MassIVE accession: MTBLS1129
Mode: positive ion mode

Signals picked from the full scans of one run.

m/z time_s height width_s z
282.903 172 3.1e3 2 -
538.276 172 2.7e3 2 2
578.253 172 6.7e3 2 3
847.900 172 6.3e3 2 2
594.614 172 6.1e3 2 3
433.942 172 5.7e3 2 2
434.193 172 4.8e3 2 -
554.263 172 4.4e3 2 3
469.750 172 5.0e3 2 -
407.137 172 4.4e3 2 -
566.951 172 3.9e3 3 -
785.394 173 6.3e3 2 2
393.954 173 6.3e3 2 -
402.687 173 4.8e3 2 2
474.910 173 4.2e3 2 3
536.580 173 4.1e3 2 3
469.501 173 4.1e3 3 2
402.939 173 4.1e3 2 -
171.992 173 2.9e3 104 -
625.664 173 2.8e3 3 3
516.317 173 4.4e3 2 1
360.187 173 4.0e3 3 3
660.349 173 3.4e3 3 -
637.867 174 7.8e3 3 2
660.343 174 3.6e3 3 -
516.308 174 2.8e3 3 -
588.955 174 4.2e3 2 3
502.512 174 3.5e3 2 -
502.262 174 3.4e3 2 2
445.258 174 4.9e3 3 2
445.006 174 4.8e3 3 2
525.286 175 2.3e4 2 1
503.307 175 4.4e3 2 -
282.907 175 3.3e3 4 -
572.812 176 3.6e3 2 2
471.258 176 3.6e3 2 -
471.008 176 3.3e3 2 2
564.316 176 3.0e3 1 2
271.913 176 2.7e3 4 -
419.718 177 6.1e3 2 2
599.854 177 8.4e3 2 2
610.844 177 5.8e3 3 2
400.239 177 1.3e4 2 3
257.975 177 7.2e3 30 -
514.802 177 5.0e3 2 2
569.313 178 1.2e4 2 1
382.141 178 6.6e3 2 1
276.126 179 4.6e3 2 -
577.325 179 3.6e3 2 3
614.346 179 2.7e3 4 -
611.969 180 1.7e4 2 3
592.368 180 1.2e4 5 1
459.981 180 6.9e3 3 -
468.964 180 4.0e3 3 -
468.716 180 3.8e3 3 -
624.618 180 3.3e3 3 3
614.359 180 3.0e3 4 -
219.150 180 3.0e3 2 -
265.220 180 8.3e3 2 2
183.186 180 4.6e3 2 -
674.819 181 3.4e3 6 -
623.064 181 2.9e3 7 -
198.941 181 1.3e4 2 -
318.879 181 1.0e4 2 -
194.154 181 9.3e3 108 -
280.099 181 7.0e3 1 -
783.358 181 4.7e3 2 -
282.903 181 3.0e3 3 -
266.214 181 2.9e3 3 -
783.854 182 1.4e4 3 2
613.340 182 6.7e3 2 -
652.026 182 5.7e3 3 3
535.556 182 5.4e3 3 3
608.385 182 1.7e4 2 1
553.949 183 3.4e3 2 3
536.237 183 3.8e3 2 -
215.092 183 3.7e3 67 -
418.727 184 4.9e3 3 -
520.267 184 3.6e3 2 3
90.526 184 3.5e3 111 -
457.259 184 3.7e3 3 -
457.007 184 3.6e3 2 2
689.110 184 9.6e3 2 1
861.383 184 7.2e3 2 2
861.134 184 6.6e3 2 2
689.710 184 5.0e3 2 -
688.909 184 4.2e3 2 -
540.039 184 3.8e3 2 -
860.883 184 3.7e3 2 -
689.910 184 3.3e3 2 -
689.310 185 8.5e3 2 -
689.511 185 7.6e3 2 -
539.788 185 3.2e3 3 2
484.245 185 6.5e3 2 2
481.232 185 4.1e3 2 3
834.979 185 3.2e3 3 2
627.638 185 3.0e3 3 -
627.983 185 3.0e3 2 3
556.989 185 1.0e4 2 3
652.411 185 7.5e3 2 -
657.366 186 3.1e3 2 -
491.254 186 2.9e3 2 3
674.903 186 7.4e3 3 -
675.104 186 6.3e3 2 -
843.626 186 6.2e3 2 -
675.305 186 5.3e3 2 -
843.376 186 5.1e3 3 2
675.504 186 3.7e3 2 -
674.702 186 3.5e3 2 -
843.124 186 3.4e3 2 -
844.127 186 3.0e3 2 -
326.066 186 2.8e3 2 -
442.757 186 6.0e3 2 2
443.007 186 5.9e3 2 -
590.007 186 3.0e3 2 3
539.300 187 3.1e3 2 3
726.339 187 1.7e4 2 2
497.212 187 5.2e3 2 3
451.220 187 4.2e3 2 -
489.731 188 3.7e3 2 -
633.322 188 3.2e3 3 2
422.554 188 3.2e3 2 3
913.825 188 2.8e3 2 -
876.696 188 3.9e3 3 3
876.809 188 3.3e3 4 3
913.424 188 3.2e3 2 -
273.166 189 1.6e4 3 1
717.578 189 9.0e3 3 -
789.230 189 6.7e3 4 -
789.534 189 3.9e3 3 -
696.435 189 3.8e3 2 -
706.430 189 3.0e3 2 -
717.665 189 8.2e3 3 -
657.945 189 7.8e3 3 -
789.432 189 4.9e3 3 -
607.411 189 4.6e3 3 -
752.634 189 3.8e3 3 2
658.116 189 3.8e3 3 -
607.566 189 3.2e3 3 -
713.680 189 3.0e3 3 3
239.088 190 1.9e4 3 1
229.139 190 9.1e3 6 1
217.107 190 6.7e3 3 -
607.490 190 3.7e3 3 -
260.185 190 3.0e3 2 -
904.881 190 3.9e3 2 2
358.712 190 4.9e3 2 -
904.892 190 3.8e3 3 2
574.312 192 3.0e3 3 2
286.227 193 2.4e4 2 2
271.117 193 5.0e3 3 -
430.242 193 1.1e4 2 1
282.907 193 3.3e3 25 -
710.499 193 2.8e3 3 -
633.536 195 3.1e3 2 -
843.400 195 3.0e3 3 -
156.041 195 4.5e3 173 -
645.592 195 7.8e3 2 -
645.342 195 5.6e3 3 2
860.450 195 5.1e3 2 -
626.837 195 3.3e3 2 -
860.121 195 3.0e3 2 3
956.997 196 4.2e3 3 -
641.322 196 3.5e3 2 -
957.420 196 3.2e3 3 -
622.347 196 9.2e3 2 2
957.140 196 4.8e3 3 -
957.284 196 4.7e3 2 -
633.337 196 4.1e3 2 2
956.859 196 3.5e3 3 -
199.189 196 3.3e3 80 -
900.828 196 3.3e3 2 -
259.203 196 1.0e4 3 1
203.063 196 6.8e3 4 -
567.297 197 7.0e3 2 2
666.346 197 3.2e3 2 2
626.943 197 3.2e3 3 -
82.014 197 3.2e3 115 -
81.520 197 7.7e3 92 -
553.780 197 3.4e3 3 -
793.435 197 3.0e3 2 3
736.445 198 3.9e3 2 -
631.337 198 3.8e3 2 -
627.144 198 2.7e3 2 -
315.077 198 3.8e3 2 -
758.428 198 4.0e3 3 -
274.965 198 3.0e3 8 -
666.858 199 3.5e3 2 2
285.131 199 1.9e4 2 1
766.779 199 1.2e4 2 -
767.162 199 3.7e3 3 1
712.078 200 9.9e3 3 -
766.929 200 9.4e3 2 -
779.518 200 8.3e3 3 -
664.744 200 7.7e3 4 -
906.007 200 7.6e3 4 -
712.227 200 7.4e3 3 -
857.368 200 7.1e3 2 -
996.605 200 6.7e3 3 -
857.570 200 6.4e3 4 -
